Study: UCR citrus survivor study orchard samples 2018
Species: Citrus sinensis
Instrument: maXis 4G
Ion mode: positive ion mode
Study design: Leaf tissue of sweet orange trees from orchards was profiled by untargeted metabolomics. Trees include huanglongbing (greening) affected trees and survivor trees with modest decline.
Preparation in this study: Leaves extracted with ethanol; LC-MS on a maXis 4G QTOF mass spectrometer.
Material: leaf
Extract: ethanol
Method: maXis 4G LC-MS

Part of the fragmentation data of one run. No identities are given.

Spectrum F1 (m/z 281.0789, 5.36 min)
80.9493:4 85.0326:7 109.0676:4 134.0187:6 159.1137:4 167.8502:6 211.0792:4 212.0720:4 214.0683:6 215.0737:4 215.1337:4 230.0859:9 232.0146:4 258.0800:4 259.0855:8 263.2042:4 270.0869:7 272.0727:5 273.0612:5 277.0272:4 279.1959:6 281.0813:100

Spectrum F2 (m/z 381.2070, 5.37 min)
132.9801:9 175.0389:14 201.0541:11 228.0420:11 228.0758:13 229.0868:34 230.0901:11 251.0905:11 257.0578:14 257.0815:22 266.0714:10 267.1603:12 271.0960:11 275.0741:14 313.1470:100 314.1509:11 315.1505:13 345.2305:9 362.1151:10 371.1088:44 372.1110:14 381.2070:22

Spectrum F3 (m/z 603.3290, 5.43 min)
81.0315:20 82.0376:4 105.0687:5 125.0560:20 183.0995:7 243.1721:37 259.0950:6 281.0763:8 299.0858:7 321.0599:5 343.2146:5 345.2400:100 346.2445:24 347.2458:6 349.1443:62 361.2364:5 369.0403:5 369.1108:6 386.1022:5 386.1303:5 395.1167:9 491.1430:7

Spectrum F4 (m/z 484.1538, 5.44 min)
119.0837:7 179.1059:5 189.0530:8 203.0679:5 205.0468:13 210.0670:5 217.0462:10 229.0556:6 229.0867:31 243.1021:19 244.1138:7 252.0643:9 253.0131:6 253.0778:11 259.0959:100 260.0998:13 264.0702:13 273.0789:7 369.1080:9 373.1106:7 379.0797:9 379.1166:18

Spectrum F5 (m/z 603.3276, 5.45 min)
81.0314:31 84.9598:5 125.0577:30 183.1012:6 229.0925:7 243.0658:5 243.1713:24 244.1739:5 259.0897:6 261.1791:7 265.0759:5 266.0583:5 275.0789:6 281.0774:13 303.0488:11 345.2388:100 346.2426:31 347.2375:8 349.1425:67 350.1384:14 370.1127:6 572.5578:5

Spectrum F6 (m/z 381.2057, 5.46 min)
141.0942:13 147.0777:10 153.0706:21 195.1369:11 201.0896:11 209.0761:10 229.0833:32 239.0480:11 239.2587:13 257.0783:23 258.0519:12 266.0703:22 269.0766:13 271.0927:12 285.0438:28 297.1074:11 313.1448:100 314.1470:21 361.0648:13 371.1029:86 379.2526:16 381.2115:15

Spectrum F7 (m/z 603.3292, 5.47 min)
81.0309:15 125.0580:18 189.0554:4 229.0908:5 243.1730:29 244.1691:5 272.0802:5 279.1968:4 281.0760:11 290.0815:4 345.2403:100 346.2473:17 347.2477:4 349.1436:51 355.0158:4 369.0985:4 371.1053:5 379.0649:5 386.1088:18 476.1352:5 491.1392:8 492.1381:5

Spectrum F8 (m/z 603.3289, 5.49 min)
81.0305:25 125.0584:10 183.1026:7 203.1781:7 229.0844:15 243.1721:42 244.1739:11 248.0564:6 272.0740:6 273.0800:6 281.0749:21 281.1345:5 345.2429:100 346.2430:19 348.0518:6 349.1406:55 350.1498:8 386.1061:8 387.1306:6 491.1443:7 492.1414:8 579.1074:6

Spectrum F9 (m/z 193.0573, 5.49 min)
124.0331:15 128.0626:13 134.0090:15 135.0427:30 141.0666:13 142.0728:14 143.0269:52 147.0626:11 152.0312:14 153.0679:14 158.9714:17 161.0350:100 165.0505:12 165.0737:13 170.0394:82 170.0732:12 173.0474:14 176.1060:15 185.0589:11 186.0688:15 187.0596:15 190.0663:17

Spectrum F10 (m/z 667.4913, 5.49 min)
81.0326:19 84.9578:7 203.1777:9 243.1751:26 244.1706:8 246.0170:6 345.2424:100 346.2464:21 347.2491:9 349.1358:26 350.1540:9 355.1550:6 384.1198:7 393.1059:6 417.1263:9 421.1511:5 427.1612:6 443.1016:6 443.7062:6 457.1400:6 517.5073:6 532.0743:6

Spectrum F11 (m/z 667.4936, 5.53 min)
81.0285:17 121.0978:9 125.0574:25 163.1471:11 226.9836:11 229.0851:19 243.1689:25 259.0789:9 263.0438:8 266.0649:9 343.2210:8 345.2406:100 346.2461:42 347.2520:9 349.1454:39 350.1516:10 368.1399:8 379.1187:8 401.1257:9 405.1306:16 417.1216:9 615.2875:15

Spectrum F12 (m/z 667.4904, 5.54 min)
80.9479:10 81.0326:8 125.0561:25 126.0585:8 173.1338:9 203.1832:10 242.9014:11 243.1727:38 244.1762:13 259.0865:9 275.1591:10 287.0770:12 345.2409:100 346.2429:23 348.8764:8 349.1411:58 350.1464:9 371.0886:9 383.0904:8 384.1053:9 435.1336:10 599.0118:9

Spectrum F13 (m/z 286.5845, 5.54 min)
114.0609:15 155.0882:19 171.0812:14 172.0614:14 173.0318:16 185.0589:13 201.0857:15 211.0665:13 213.0510:14 229.0868:67 243.0597:14 243.0997:21 250.9339:19 265.0720:24 266.0690:25 269.1775:13 274.0807:13 275.0749:100 276.0733:15 281.0570:16 283.0948:18 285.0470:23

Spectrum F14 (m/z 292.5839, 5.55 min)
121.0269:3 203.8045:2 229.0852:3 250.9833:2 251.0229:3 251.0697:100 252.0741:16 253.0658:3 260.0870:2 263.0745:2 264.0435:2 267.9671:2 269.0774:12 269.1114:2 271.0917:2 271.1265:2 275.0563:2 277.0657:2 280.0785:2 281.0763:2 289.0573:2 290.0827:3

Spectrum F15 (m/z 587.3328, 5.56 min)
81.0308:11 120.0817:6 123.0469:6 125.0540:19 163.1510:10 183.1037:7 211.0729:9 243.1712:32 244.1704:12 263.0874:9 265.0852:30 266.1014:9 267.1190:6 324.9955:6 331.2274:6 345.2410:100 346.2440:28 349.1395:27 353.0510:6 371.1076:15 476.1367:24 477.1534:6

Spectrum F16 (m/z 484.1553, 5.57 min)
167.1117:7 175.0417:6 197.0941:7 201.0537:7 213.0594:9 229.0481:17 229.0844:14 230.0539:7 243.1028:17 245.1151:10 252.0724:9 253.0750:14 259.0975:100 260.0946:7 265.0973:6 282.0804:10 321.0675:7 345.1249:6 365.0660:8 369.1070:12 378.1157:10 379.1189:20

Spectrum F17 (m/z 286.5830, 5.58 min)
107.0860:12 155.0592:12 184.9216:13 185.1059:12 185.1649:14 187.0326:14 189.0154:12 199.1447:13 205.2087:12 211.0689:12 213.0573:18 223.1715:12 229.0876:63 230.0957:38 237.0638:13 255.1015:15 257.0750:18 265.0949:14 266.0674:27 275.0759:100 278.7840:16 279.0327:15

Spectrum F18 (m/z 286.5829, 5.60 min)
172.9621:11 181.0608:11 207.1752:12 213.0318:14 222.8979:14 229.0863:100 233.0139:11 247.0065:10 248.0600:16 257.0598:15 258.0527:11 264.2614:17 266.0715:89 266.2270:13 271.0282:14 274.7431:16 275.0002:13 275.0393:14 275.0706:71 283.1410:13 283.7979:11 285.0464:11

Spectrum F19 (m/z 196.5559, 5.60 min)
85.9459:10 128.0594:10 129.0251:8 133.0397:9 134.0212:10 143.0261:22 147.0224:9 150.0138:10 152.0302:47 154.0842:8 154.9672:8 157.0670:11 158.0666:12 161.0353:75 170.0420:100 173.2109:8 179.0448:27 180.8732:8 182.0514:23 185.0586:22 191.0570:12 194.0575:8

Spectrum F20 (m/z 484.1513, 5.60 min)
173.0601:8 175.0330:9 187.0397:11 189.0502:9 213.0524:16 227.0702:7 229.0884:21 230.0993:8 243.1076:8 245.1153:9 251.0671:14 253.0730:24 259.0978:100 260.0971:24 263.8628:8 264.0737:10 273.0799:16 274.0856:17 369.1016:10 371.1031:16 379.1154:11 448.0899:9

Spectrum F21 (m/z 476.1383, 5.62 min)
98.9755:2 143.0028:2 145.1038:2 153.0432:2 190.0573:2 218.0744:2 229.0856:19 230.0891:4 245.1164:3 246.1175:2 251.0688:100 252.0714:11 252.1025:3 257.0643:3 266.0717:2 267.0344:3 269.0775:20 285.0441:2 304.0530:2 313.1068:2 371.1073:10 380.1118:4

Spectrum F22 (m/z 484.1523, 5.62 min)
189.0559:17 201.0547:9 217.0458:7 229.0541:12 229.0875:32 230.0951:8 243.1075:18 252.0710:14 255.0671:10 259.0973:100 260.0954:12 264.0747:10 265.0650:11 275.0668:7 285.0902:8 303.0561:7 342.0332:7 369.1004:11 370.0840:7 371.0974:14 372.1340:6 381.1133:9

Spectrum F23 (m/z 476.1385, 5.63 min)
140.9838:1 187.0352:1 189.0566:2 215.9166:1 229.0861:19 230.0973:3 245.1166:9 246.1234:2 251.0685:100 252.0732:14 266.0718:5 267.0710:2 269.0788:14 270.0722:3 275.0791:2 292.0859:3 311.0286:1 360.1116:1 365.1094:2 371.1009:9 372.1088:1 380.1100:5

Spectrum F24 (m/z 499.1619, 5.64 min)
171.0507:14 175.0403:24 189.0530:31 205.0519:15 213.0515:18 229.0857:15 230.0918:18 243.0995:42 251.0691:28 252.0755:41 259.0950:100 261.9908:17 267.0992:57 268.1020:34 271.0912:18 272.0743:20 283.0254:17 317.0458:18 385.1082:29 394.1243:28 404.1736:18 497.2283:25

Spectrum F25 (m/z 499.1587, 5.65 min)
131.0480:17 229.0536:37 229.0818:48 242.9922:18 243.1189:20 245.1172:45 251.0659:32 252.0824:30 259.0954:100 263.1154:18 267.0960:33 268.1021:75 269.1086:21 270.0800:28 275.1658:17 283.0514:21 297.0416:17 371.1106:19 385.1232:26 394.0997:19 394.6549:20 491.0352:17

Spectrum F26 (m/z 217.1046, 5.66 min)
80.9465:28 89.9623:22 115.0307:27 123.0396:27 133.1008:31 138.9703:22 143.0516:27 148.0657:26 152.0356:33 161.0379:55 162.0348:27 170.0403:100 173.0300:27 182.0513:48 184.0504:41 191.0567:22 193.0551:99 194.0386:31 194.9852:31 195.0532:25 213.0568:25 217.1011:48

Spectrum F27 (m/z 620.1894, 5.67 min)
141.0883:50 162.1336:62 213.0606:70 229.0838:100 243.1006:56 245.9941:53 272.0841:73 281.0769:57 288.0798:60 290.0598:50 321.0349:61 355.0572:46 369.1082:51 371.1053:47 378.9679:49 387.1469:46 393.1305:50 393.3058:60 491.1426:50 498.1455:48 499.6586:89 546.8855:47

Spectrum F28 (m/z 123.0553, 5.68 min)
79.0179:14 79.0554:23 80.0468:13 95.0887:13 100.9425:15 104.0065:10 113.9620:18 123.0575:100

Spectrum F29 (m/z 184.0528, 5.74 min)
95.0455:12 97.9685:17 97.9917:17 112.9566:9 124.0334:11 125.9835:10 131.0528:10 135.0090:12 141.0718:11 141.9555:31 142.0455:14 143.0287:10 151.0394:10 152.0282:14 156.9763:15 158.0690:9 159.9665:14 161.0349:13 170.0415:90 173.0407:21 178.0569:32 182.0507:100

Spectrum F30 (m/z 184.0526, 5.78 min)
111.0368:16 116.0372:22 123.1185:17 134.0316:18 141.9589:27 143.0167:16 147.0369:17 148.0091:14 149.9862:13 152.0293:32 155.0357:18 159.9683:100 161.0343:73 163.1176:21 166.0735:17 167.0034:21 169.0597:23 170.0403:69 178.0618:22 179.0472:33 180.0467:24 182.0526:79

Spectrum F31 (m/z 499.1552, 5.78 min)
169.0665:31 187.0378:26 210.9595:21 227.0628:32 229.0867:29 231.0655:20 243.0671:34 245.1259:32 251.0713:26 253.1004:24 259.1025:100 260.0993:26 267.1064:24 268.1040:74 270.0782:26 273.0696:30 274.0361:20 281.0787:31 371.1023:36 379.1302:27 385.0886:22 394.1287:38

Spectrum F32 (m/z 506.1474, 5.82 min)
179.0247:2 206.0737:2 229.0499:3 229.0834:11 245.1113:4 251.0695:44 252.0658:6 259.0946:20 265.0833:29 266.0810:5 267.0957:5 269.0782:6 280.1271:3 281.0785:100 282.0896:8 287.0730:2 299.0889:20 385.0519:3 394.1357:3 401.1147:5 442.9927:3 476.1315:4

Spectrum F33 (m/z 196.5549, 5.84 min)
89.9616:14 129.0275:20 133.0369:7 134.0213:25 143.0224:20 152.0303:47 152.0622:10 155.0928:17 161.0371:76 163.0383:7 167.0496:10 168.0547:13 170.0407:100 172.0356:8 173.0469:9 178.9937:13 179.0463:70 182.0484:38 183.0872:8 184.0558:8 191.0548:15 193.0577:21

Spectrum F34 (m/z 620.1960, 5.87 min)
123.9969:62 141.0246:67 206.8629:67 210.0708:69 213.0533:75 247.1428:64 259.1000:97 264.0721:71 267.0293:71 271.0558:67 271.0755:67 296.0932:82 302.9551:67 305.1306:69 345.2477:89 346.0570:64 372.9966:64 384.1118:75 407.1446:75 445.2039:77 491.1469:100 540.0235:84

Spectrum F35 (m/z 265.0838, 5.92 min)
134.0608:9 141.0262:14 141.9611:7 158.0773:7 161.0949:5 177.0407:21 189.0552:5 195.0501:8 209.0586:3 222.0818:3 225.8648:5 229.0892:10 234.0940:8 243.1374:3 245.1138:7 247.0932:9 261.0157:10 263.1557:10 263.2642:5 265.0819:100

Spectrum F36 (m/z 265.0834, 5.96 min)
107.9500:10 113.0591:12 135.0040:11 139.0722:10 141.0206:19 163.0760:9 177.0444:9 184.0329:9 200.0469:11 200.1043:9 204.0711:9 207.1426:11 211.0752:9 215.0403:11 216.9883:17 229.0850:23 241.0509:11 243.2507:14 246.1432:11 248.1434:12 257.0602:9 265.0856:100

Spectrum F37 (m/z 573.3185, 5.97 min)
81.0309:12 123.0397:3 125.0562:14 186.0532:4 242.1042:4 243.1716:32 244.1741:6 245.1798:4 251.0672:8 253.1001:3 257.0652:5 327.1656:8 331.0181:4 331.0534:5 345.2419:100 346.2421:23 347.2339:7 349.1409:57 350.1501:9 379.0651:9 387.1074:3 549.0990:4

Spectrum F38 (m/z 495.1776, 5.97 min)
123.1141:2 163.0698:2 210.0806:2 229.0873:5 243.0448:2 251.0702:28 252.0779:5 265.0837:100 266.0876:25 266.2860:3 267.0377:3 267.0964:25 267.8233:3 268.1083:4 269.0706:3 269.1018:3 271.0735:2 273.0737:4 284.0750:5 285.1084:5 379.0825:2 493.1764:3

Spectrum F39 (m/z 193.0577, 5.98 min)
84.9596:15 88.9665:15 108.0826:15 130.0368:14 135.0408:47 142.0461:21 144.9774:14 147.0393:18 152.0378:16 161.0376:100 163.0563:16 166.9876:17 170.0400:57 175.1036:16 178.0275:22 178.0563:14 179.0474:44 182.0418:17 183.0826:16 184.0490:17 190.0666:17 193.0557:15

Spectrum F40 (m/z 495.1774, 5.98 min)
113.0661:1 184.9537:1 189.0536:2 217.0619:1 231.1008:2 251.0307:1 251.0686:27 252.0693:3 265.0838:100 266.0874:15 267.0668:2 267.1007:17 268.1075:3 269.0785:4 270.0795:3 279.0887:1 285.0431:2 285.1067:3 292.0997:1 371.1044:2 377.1000:2 476.1507:1

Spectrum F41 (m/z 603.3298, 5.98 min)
81.0315:27 125.0562:43 163.1470:11 183.1007:6 229.0881:15 243.1738:34 244.1777:9 267.0349:6 272.0725:10 273.0759:6 280.1265:9 281.0795:30 290.0828:12 345.2408:100 346.2437:9 347.2522:7 349.1423:56 350.1396:7 378.1187:7 386.1105:14 491.1542:9 491.5141:7

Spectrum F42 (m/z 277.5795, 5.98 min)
136.0603:16 136.9667:14 153.0710:12 155.0455:13 161.0329:15 166.0789:17 169.0589:12 170.0398:15 183.0776:16 185.0520:22 219.1731:16 220.7511:16 225.1133:14 229.0874:34 258.0660:14 266.0781:25 266.9029:15 267.0789:17 273.0747:13 274.0956:18 275.0734:100 276.0758:20

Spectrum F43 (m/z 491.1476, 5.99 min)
213.0575:3 228.0867:2 229.0811:3 230.0880:4 243.1041:3 244.1041:2 245.1135:3 251.0705:19 259.0947:10 260.1026:6 261.1107:3 261.1790:4 265.0511:6 265.0846:100 266.0848:11 267.0920:10 269.0756:5 290.0782:2 377.0911:3 379.1201:4 386.1055:12 395.1129:2

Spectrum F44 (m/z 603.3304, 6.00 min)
81.0304:20 125.0572:37 170.0151:5 183.0971:5 184.0250:4 243.1733:38 261.1862:7 281.0755:18 327.1791:5 345.1856:5 345.2393:100 346.2462:28 349.1409:70 371.8073:5 376.1114:5 377.1270:5 379.0639:7 395.1042:4 457.1819:6 491.1524:12 492.1470:9 510.7427:5

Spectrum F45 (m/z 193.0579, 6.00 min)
95.0460:22 117.0736:18 127.0489:14 128.9551:30 130.8648:18 133.0836:15 135.0448:83 143.0251:37 149.0815:14 152.0304:54 161.0388:48 170.0424:100 172.0296:23 174.9924:27 178.0204:17 178.0569:20 179.0485:18 182.0530:21 183.0787:13 184.0485:17 189.0437:21 190.0641:20

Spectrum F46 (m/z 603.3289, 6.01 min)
81.0305:33 125.0598:37 141.0226:9 178.0553:7 183.0971:8 229.0874:12 243.1732:60 244.1787:11 259.0992:9 281.0771:32 333.0598:7 343.2160:8 345.2407:100 346.2489:25 347.2469:18 349.1404:63 370.1037:8 386.1151:12 394.1266:7 395.1140:8 491.1483:20 569.0991:7

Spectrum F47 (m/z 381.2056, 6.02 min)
145.0619:5 175.0354:10 203.0413:8 211.0786:7 213.0515:7 215.0320:7 217.0516:6 229.0853:15 253.1058:6 257.0768:22 266.0749:7 271.0964:14 272.0966:7 285.1383:8 299.0223:5 313.1420:100 313.9159:7 314.1480:6 335.2771:8 362.2471:6 367.0766:6 371.1034:37

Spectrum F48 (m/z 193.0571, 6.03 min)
89.9609:18 122.0684:22 123.1167:19 133.0205:18 135.0439:79 140.0624:16 142.0857:19 143.0281:16 147.1201:23 151.0171:17 151.0382:19 152.9439:23 153.0695:14 157.0623:14 160.0262:21 161.0357:100 170.0421:66 173.0653:19 178.0564:70 179.0404:19 184.0545:18 187.0582:26

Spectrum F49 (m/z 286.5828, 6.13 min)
79.0514:13 97.0647:14 117.0670:18 121.1005:17 143.0249:16 148.0118:16 151.0397:15 151.1521:20 216.0207:13 228.9801:13 229.0900:97 238.1258:23 248.0564:17 253.0226:14 257.0655:80 266.0693:64 267.0468:28 267.2793:16 269.0082:16 275.0721:100 283.0170:15 285.0665:32

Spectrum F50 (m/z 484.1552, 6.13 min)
123.0439:11 163.0004:10 189.0541:11 213.0509:11 217.0798:10 229.0517:27 229.0870:33 243.1053:24 251.0622:17 252.0709:12 257.0737:15 259.0968:100 260.0958:29 266.0681:17 267.0699:12 273.0829:13 275.0765:12 283.0933:9 369.1063:24 370.0846:11 379.1146:13 388.1201:9

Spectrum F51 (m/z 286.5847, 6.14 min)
98.1098:8 160.0537:6 181.0747:6 209.0331:6 216.9759:6 226.9856:6 229.0423:6 229.0864:71 230.0888:17 249.1849:7 251.9969:6 257.0611:13 266.0037:6 266.0706:25 266.1966:14 267.0973:8 274.0883:11 275.0738:100 276.0842:7 278.0670:8 282.0788:7 283.0871:6

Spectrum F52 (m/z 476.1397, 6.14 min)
108.0905:2 183.0747:4 185.0583:3 214.0649:2 221.0265:3 229.0853:32 230.0897:6 245.1188:8 246.1190:4 251.0685:100 252.0723:16 257.0667:2 266.0685:12 267.0409:3 269.0780:23 270.0793:3 275.0757:5 281.0094:3 303.0493:3 366.1669:2 371.1049:13 380.1039:3

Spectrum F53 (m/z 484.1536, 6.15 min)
159.0338:8 160.0523:6 167.0812:7 176.0470:9 189.0536:10 213.0580:7 229.0846:31 239.1565:7 243.1020:12 251.0666:10 252.0651:10 253.0713:12 257.0729:7 259.0973:100 260.0958:10 273.0772:14 345.2375:6 369.0993:8 378.1184:19 380.1168:11 388.1285:10 389.1801:7

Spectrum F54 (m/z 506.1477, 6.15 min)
229.0880:8 245.1118:6 251.0683:72 252.0671:7 258.0643:5 259.0988:12 265.0854:48 269.0802:19 280.1339:11 281.0779:100 282.0796:9 287.0420:6 299.0850:18 303.0504:5 335.2179:4 338.8558:6 356.0646:4 378.1154:5 384.1100:7 386.0117:4 401.0871:4 431.5142:5

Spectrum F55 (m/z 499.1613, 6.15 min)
173.0809:13 189.0541:19 200.0421:11 229.0863:13 240.9968:10 243.0695:11 243.1009:14 251.0699:14 252.0707:14 256.0540:10 257.0641:11 259.0964:100 260.1039:10 267.1006:10 269.0735:16 287.0779:10 289.0959:13 371.1100:11 374.0688:10 380.1163:13 394.1245:16 410.0080:11

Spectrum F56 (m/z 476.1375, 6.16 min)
134.0248:2 229.0556:2 229.0858:16 230.0939:2 245.1182:5 246.1205:3 251.0258:2 251.0688:100 252.0706:10 257.0678:2 266.0715:3 269.0771:17 274.0648:1 275.0763:3 304.1186:1 353.0967:1 362.0811:3 363.3091:2 371.1028:8 380.1252:1 381.1021:1 453.0899:1

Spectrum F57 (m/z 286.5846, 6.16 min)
147.0349:6 162.0063:5 177.0528:9 185.0611:6 211.0760:7 212.9572:5 213.0562:5 221.0145:7 229.0865:100 230.0857:8 243.0427:5 244.0760:6 245.1600:7 248.0534:8 257.0632:29 257.2575:6 265.0797:14 266.0707:44 267.0365:20 267.2274:7 275.0756:52 284.9673:7

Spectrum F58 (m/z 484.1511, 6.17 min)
121.0645:9 159.0351:9 187.0415:9 189.0578:21 226.0634:8 227.0715:10 229.0467:17 229.0946:12 243.1028:15 251.0648:17 252.0564:8 252.0799:9 253.0757:17 259.0968:100 260.0942:18 269.0704:13 297.0468:11 303.0511:11 323.1378:10 374.1584:11 379.1203:32 390.1218:9

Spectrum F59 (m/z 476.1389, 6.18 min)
107.0866:2 143.0502:2 220.9589:2 229.0854:22 230.0883:6 245.1197:18 246.1238:2 247.1151:2 251.0692:100 252.0693:11 257.0625:4 269.0792:16 270.0849:4 275.0759:4 285.0417:2 292.0911:2 362.1147:2 362.3831:2 371.1041:12 375.1015:2 380.1098:2 465.1398:2

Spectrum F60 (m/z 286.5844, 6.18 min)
113.9874:8 117.0692:8 129.0670:8 155.0886:17 157.0681:9 187.0513:9 213.0553:15 229.0842:100 233.1225:10 257.0633:21 261.0949:10 265.0910:14 266.0701:56 267.0291:7 267.0566:10 269.1031:8 270.9002:8 271.0213:8 273.0743:8 275.0763:75 283.0892:11 284.0013:13
